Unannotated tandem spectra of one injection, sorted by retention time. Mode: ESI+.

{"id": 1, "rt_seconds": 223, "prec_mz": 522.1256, "mz_array": [231.0555, 259.0479, 274.0723, 275.0749, 276.0813, 522.1248], "intensity_array": [47, 21, 999, 148, 29, 463]}

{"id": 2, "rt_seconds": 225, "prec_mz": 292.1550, "mz_array": [104.0476, 120.0389, 130.0646, 131.0488, 131.0686, 132.0466, 161.0721, 189.0570, 198.0792, 200.0055, 232.1031, 233.1073, 234.1149, 247.0974, 248.1009, 249.0547, 251.0683, 254.1008, 264.0071, 270.0489, 290.1298, 292.1512], "intensity_array": [53, 86, 933, 105, 95, 92, 196, 575, 54, 66, 117, 430, 91, 639, 140, 92, 268, 72, 58, 56, 999, 332]}

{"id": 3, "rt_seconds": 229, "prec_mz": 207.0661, "mz_array": [84.9599, 105.0304, 107.0516, 119.0458, 124.0853, 143.9983, 147.0426, 148.0459, 164.0456, 174.9836, 175.0375, 175.0773, 184.9725, 185.0233, 191.0982, 207.0685], "intensity_array": [80, 56, 74, 156, 66, 122, 262, 98, 228, 122, 252, 48, 61, 80, 61, 999]}

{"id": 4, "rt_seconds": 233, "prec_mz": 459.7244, "mz_array": [157.0736, 171.0789, 203.1136, 209.0989, 225.1237, 231.0895, 261.1336, 293.1440, 296.0865, 302.1436, 304.1288, 312.1500, 318.1451, 397.2114, 410.2046, 413.1847, 425.2119, 426.2190, 445.7201, 446.2247, 458.1524, 459.7238], "intensity_array": [21, 19, 14, 18, 14, 15, 27, 17, 13, 13, 26, 26, 22, 17, 19, 17, 17, 16, 25, 22, 14, 999]}

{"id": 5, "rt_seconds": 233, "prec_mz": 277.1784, "mz_array": [99.9916, 115.0543, 154.0841, 155.0882, 169.0620, 171.0449, 189.0551, 201.0590, 215.0753, 216.9408, 221.0485, 229.9983, 234.9557, 241.0825, 242.0926, 243.1032, 244.1089, 252.9638, 259.1113, 266.9521, 275.2918, 277.1770], "intensity_array": [49, 52, 76, 79, 58, 60, 176, 72, 50, 53, 81, 90, 140, 53, 52, 999, 86, 75, 63, 70, 55, 719]}

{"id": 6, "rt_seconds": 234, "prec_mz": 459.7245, "mz_array": [143.0095, 159.0860, 185.1014, 203.0309, 241.0982, 243.1022, 249.0977, 265.1243, 278.1283, 285.1120, 318.1505, 353.6650, 367.6588, 377.1474, 393.2361, 396.1975, 415.2142, 434.2906, 441.1876, 445.7268, 446.2279, 459.7247], "intensity_array": [13, 14, 15, 17, 14, 16, 14, 20, 26, 14, 23, 25, 13, 13, 13, 37, 16, 13, 20, 57, 30, 999]}

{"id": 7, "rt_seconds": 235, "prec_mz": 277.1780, "mz_array": [171.0900, 173.1080, 175.0434, 185.0538, 187.0397, 189.0525, 198.9558, 216.9473, 219.1743, 219.8466, 231.9463, 234.9471, 236.9468, 241.0838, 243.0612, 243.1044, 244.1135, 253.9598, 257.9709, 258.1776, 261.1140, 277.1773], "intensity_array": [61, 95, 73, 52, 102, 133, 67, 50, 76, 56, 58, 88, 56, 56, 84, 640, 90, 61, 63, 101, 63, 999]}

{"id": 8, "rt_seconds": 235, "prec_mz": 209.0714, "mz_array": [97.9909, 114.9675, 115.9983, 141.0698, 143.0503, 143.9982, 156.0759, 156.0957, 157.0296, 162.0055, 162.0904, 167.0339, 175.0385, 176.0197, 176.9873, 186.0523, 187.0763, 189.0546, 190.0641, 198.0524, 200.0688, 209.0742], "intensity_array": [798, 395, 403, 201, 201, 252, 428, 243, 369, 269, 378, 201, 730, 201, 210, 386, 462, 999, 428, 311, 260, 764]}

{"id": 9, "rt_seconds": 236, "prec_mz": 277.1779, "mz_array": [117.0674, 118.0747, 132.0546, 159.0464, 161.0155, 173.0599, 187.0434, 193.9720, 203.0738, 216.9529, 219.0273, 219.0782, 234.9548, 243.1026, 252.9625, 257.9791, 259.1636, 261.0681, 261.1109, 262.1166, 263.1148, 277.1782], "intensity_array": [40, 61, 44, 41, 52, 42, 82, 47, 217, 45, 73, 48, 66, 135, 76, 40, 71, 71, 679, 63, 69, 999]}

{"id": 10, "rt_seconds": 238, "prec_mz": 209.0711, "mz_array": [97.9878, 98.9792, 116.0038, 129.0680, 147.0412, 155.0889, 159.0794, 162.0074, 172.0501, 173.0583, 175.0363, 176.0268, 184.9688, 185.0488, 186.0533, 187.0435, 188.1158, 189.0572, 195.0573, 198.0657, 201.0583, 209.0726], "intensity_array": [659, 212, 439, 538, 204, 310, 220, 280, 250, 204, 999, 265, 333, 500, 840, 250, 212, 560, 447, 492, 454, 764]}

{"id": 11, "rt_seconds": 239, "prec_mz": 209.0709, "mz_array": [84.9576, 97.9922, 125.9892, 128.9521, 131.0493, 141.0732, 149.0969, 161.9743, 172.0850, 173.0594, 179.0251, 184.9676, 185.0496, 186.0576, 189.0612, 194.0518, 196.0587, 198.0417, 200.0740, 201.0532, 203.0551, 209.0684], "intensity_array": [247, 353, 564, 247, 317, 259, 235, 259, 212, 811, 294, 482, 823, 282, 212, 552, 294, 329, 353, 270, 364, 999]}

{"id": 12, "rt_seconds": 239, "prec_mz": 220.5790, "mz_array": [87.0427, 113.9565, 118.9983, 125.0878, 135.1167, 147.1157, 155.9951, 159.1167, 160.1483, 163.1176, 175.1094, 176.9805, 177.1541, 188.9723, 189.0576, 201.1666, 205.1413, 208.0263, 208.0450, 209.0713, 212.0211, 219.0757], "intensity_array": [300, 195, 188, 255, 218, 368, 240, 744, 210, 248, 225, 300, 188, 188, 999, 706, 338, 210, 346, 300, 240, 233]}

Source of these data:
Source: Citrus sinensis
MS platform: maXis 4G
Preparation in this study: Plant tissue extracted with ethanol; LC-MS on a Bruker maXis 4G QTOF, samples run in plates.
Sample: hlb disease rating: 4.5; health: Sick; material: Roots; strain: Parson Brown; genotype: rootstock: Sour Orange
Title: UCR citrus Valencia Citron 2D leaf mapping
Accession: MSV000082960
